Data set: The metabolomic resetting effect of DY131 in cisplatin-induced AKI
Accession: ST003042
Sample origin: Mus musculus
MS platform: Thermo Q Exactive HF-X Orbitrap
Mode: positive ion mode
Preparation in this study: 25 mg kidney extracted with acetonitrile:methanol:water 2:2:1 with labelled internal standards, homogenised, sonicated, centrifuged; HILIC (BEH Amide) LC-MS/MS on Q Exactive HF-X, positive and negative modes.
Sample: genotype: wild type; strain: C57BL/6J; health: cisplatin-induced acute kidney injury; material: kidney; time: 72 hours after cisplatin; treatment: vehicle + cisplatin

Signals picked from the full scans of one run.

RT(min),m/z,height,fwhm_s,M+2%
3.46,449.8,1.3e5,4,-
3.46,153.1,1.2e5,69,-
3.47,245.2,3.0e5,5,-
3.47,717.6,2.6e5,4,-
3.47,99.0,2.6e5,25,-
3.47,723.0,2.3e5,5,-
3.47,194.2,9.8e4,18,-
3.47,256.3,8.5e4,29,-
3.49,391.8,3.7e5,5,-
3.49,723.5,3.5e5,5,-
3.49,722.5,2.8e5,5,-
3.49,741.5,2.7e5,5,-
3.49,140.0,2.5e5,21,-
3.49,721.5,1.8e5,4,-
3.49,722.0,1.7e5,4,-
3.49,392.3,1.5e5,5,-
3.49,390.9,1.2e5,13,-
3.49,394.3,1.1e5,5,-
3.49,434.3,8.6e4,5,-
3.49,383.8,8.5e4,4,-
3.49,236.1,5.5e4,9,-
3.50,271.1,2.0e5,6,-
3.50,160.1,1.2e5,5,-
3.50,172.1,6.4e4,8,-
3.50,301.1,5.8e4,6,-
3.50,252.2,4.8e4,6,-
3.52,508.4,4.0e5,4,-
3.52,368.3,3.9e5,4,-
3.52,226.2,2.4e5,14,-
3.52,230.1,2.3e5,5,-
3.52,572.4,1.7e5,3,-
3.52,328.2,1.2e5,19,-
3.53,408.3,2.2e5,7,-
3.53,590.3,2.1e5,4,-
3.53,144.0,2.1e5,4,-
3.53,122.5,1.3e5,32,-
3.53,288.3,1.3e5,28,-
3.53,220.0,1.2e5,25,-
3.55,83.1,2.2e5,10,-
3.55,608.5,2.1e5,5,-
3.55,566.3,1.9e5,4,-
3.55,302.1,7.6e4,9,-
3.55,209.1,7.4e4,5,-
3.57,440.4,2.8e5,4,-
3.57,611.5,2.4e5,4,-
3.58,504.3,4.0e5,5,-
3.58,928.6,3.8e5,5,-
3.58,250.1,1.4e5,5,-
3.58,225.0,5.7e4,4,-
3.60,542.3,3.8e5,5,-
3.60,885.5,3.1e5,5,-
3.60,580.4,2.7e5,4,-
3.60,115.1,2.7e5,5,-
3.60,315.1,2.3e5,10,-
3.60,649.5,1.8e5,5,-
3.60,911.6,1.7e5,4,-
3.60,909.5,1.5e5,4,-
3.60,342.3,1.5e5,5,-
3.60,333.1,1.2e5,20,-
3.60,814.7,9.3e4,4,-
3.60,925.5,8.1e4,4,-
3.60,761.6,7.3e4,5,-
3.60,329.2,4.5e4,5,-
3.60,340.1,4.4e4,6,-
3.61,120.0,3.3e5,4,-
3.61,414.4,3.3e5,4,-
3.61,900.6,2.2e5,6,-
3.61,195.1,1.8e5,4,-
3.61,883.5,1.5e5,8,-
3.61,856.5,8.3e4,6,-
3.61,118.1,8.2e4,7,-
3.61,90.1,5.9e4,4,-
3.63,719.6,2.8e5,6,-
3.63,385.3,2.5e5,5,-
3.63,412.3,9.6e4,3,-
3.63,91.0,5.5e4,5,-
3.64,259.1,3.9e5,5,-
3.64,876.6,3.4e5,5,-
3.64,834.5,2.4e5,9,-
3.64,859.5,1.9e5,5,-
3.64,231.2,1.9e5,5,-
3.64,721.6,1.8e5,4,-
3.64,158.1,1.6e5,5,-
3.66,548.4,2.8e5,4,-
3.66,264.1,2.5e5,10,-
3.66,308.0,1.6e5,7,-
3.67,470.4,3.6e5,4,-
3.67,204.1,2.8e5,4,-
3.67,878.6,1.7e5,6,-
3.67,861.5,1.3e5,7,-
3.69,880.6,2.2e5,6,-
3.70,337.3,2.8e5,4,-
3.70,316.2,2.3e5,5,-
3.72,852.6,1.6e5,5,-
3.72,313.3,1.6e5,5,-
3.73,549.5,1.5e5,4,-
3.73,94.1,9.0e4,19,-
3.75,760.5,2.8e5,5,-
3.75,762.5,1.8e5,5,-
3.78,207.1,3.2e5,4,-
3.78,339.3,3.0e5,5,-
3.81,205.1,1.0e5,9,-
3.81,247.1,5.8e4,8,-
3.81,183.1,2.7e4,7,-
3.82,195.0,3.6e4,8,-
3.84,223.1,2.3e5,8,-
3.84,194.1,6.3e4,10,-
3.84,163.1,6.1e4,8,-
3.84,135.6,5.1e4,7,-
3.84,212.2,4.1e4,6,-
3.84,200.0,3.8e4,6,-
3.84,149.1,2.7e4,6,-
3.84,181.1,2.6e4,6,-
3.85,158.1,4.0e5,5,-
3.85,464.3,2.7e5,8,-
3.85,226.2,2.2e5,14,-
3.85,267.1,1.1e5,3,-
3.85,452.2,1.1e5,6,-
3.85,310.2,1.0e5,7,-
3.85,234.2,2.5e4,6,-
3.85,735.6,2.3e4,5,-
3.87,98.1,5.1e4,10,-
3.87,173.1,2.2e4,6,-
3.88,231.1,3.5e5,4,-
3.88,120.1,1.9e5,6,-
3.88,397.2,8.5e4,6,-
3.88,322.2,3.8e4,6,-
3.88,151.1,2.3e4,6,-
3.90,134.0,8.8e4,7,-
3.90,140.1,7.4e4,9,-
3.90,150.0,2.8e4,5,-
3.90,106.1,1.7e4,5,-
3.91,275.1,3.6e5,7,-
3.91,217.2,1.3e5,7,-
3.91,200.1,6.7e4,6,-
3.91,174.1,4.6e4,4,-
3.91,105.1,4.2e4,6,-
3.93,540.4,3.5e5,3,-
3.93,792.6,1.9e5,15,-
3.93,787.6,4.6e4,8,-
3.94,203.0,1.9e5,5,-
3.94,170.1,1.2e5,5,-
3.94,734.6,6.3e4,16,-
3.96,119.0,3.0e5,5,-
3.96,758.6,2.3e5,8,-
3.96,806.6,2.0e5,8,-
3.96,782.6,1.6e5,19,-
3.96,171.1,1.5e5,101,-
3.96,760.6,1.3e5,6,-
3.96,94.0,1.2e5,5,-
3.96,408.1,1.0e5,5,-
3.96,498.3,9.1e4,6,-
3.96,794.6,6.6e4,6,-
3.96,188.1,6.3e4,8,-
3.97,136.6,3.3e5,5,-
3.97,377.1,1.9e5,5,-
3.97,135.1,7.9e4,4,-
3.99,512.3,2.9e5,3,-
3.99,169.1,2.3e5,66,-
3.99,556.1,2.2e5,5,-
3.99,214.1,1.3e5,5,-
3.99,422.1,1.3e5,8,-
3.99,96.0,5.6e4,25,-
3.99,237.2,5.2e4,16,-
3.99,80.0,5.2e4,36,-
4.00,332.1,3.4e5,10,-
4.02,575.1,1.7e5,10,-
4.02,252.1,8.6e4,5,-
4.03,176.1,2.3e5,5,-
4.03,450.1,8.8e4,4,-
4.03,264.1,8.8e4,5,-
4.03,199.1,8.2e4,5,-
4.03,490.3,7.2e4,5,-
4.05,202.1,2.4e5,8,-
4.05,160.1,1.6e5,4,-
4.05,230.1,6.6e4,5,-
4.05,81.0,4.3e4,5,-
4.06,172.1,1.1e5,6,-
4.06,140.1,8.3e4,30,-
4.06,402.1,3.8e4,10,-
4.06,238.1,3.6e4,6,-
4.06,359.1,2.9e4,13,-
4.08,190.1,1.2e5,4,-
4.08,177.1,8.5e4,21,-
4.08,252.2,4.6e4,16,-
4.10,496.3,2.1e5,3,-
4.10,314.1,3.3e4,27,-
4.11,266.0,4.6e4,4,-
4.11,122.5,3.0e4,12,-
4.13,244.0,1.0e5,3,-
4.13,225.0,9.7e4,5,-
4.13,330.2,7.9e4,6,-
4.13,180.1,5.7e4,7,-
4.13,149.0,4.1e4,6,-
4.13,228.1,3.8e4,8,-
4.13,164.1,3.3e4,10,-
4.13,267.1,1.8e4,6,-
4.16,100.0,3.5e5,10,-
4.16,148.0,1.7e5,9,-
4.16,200.1,1.7e5,9,-
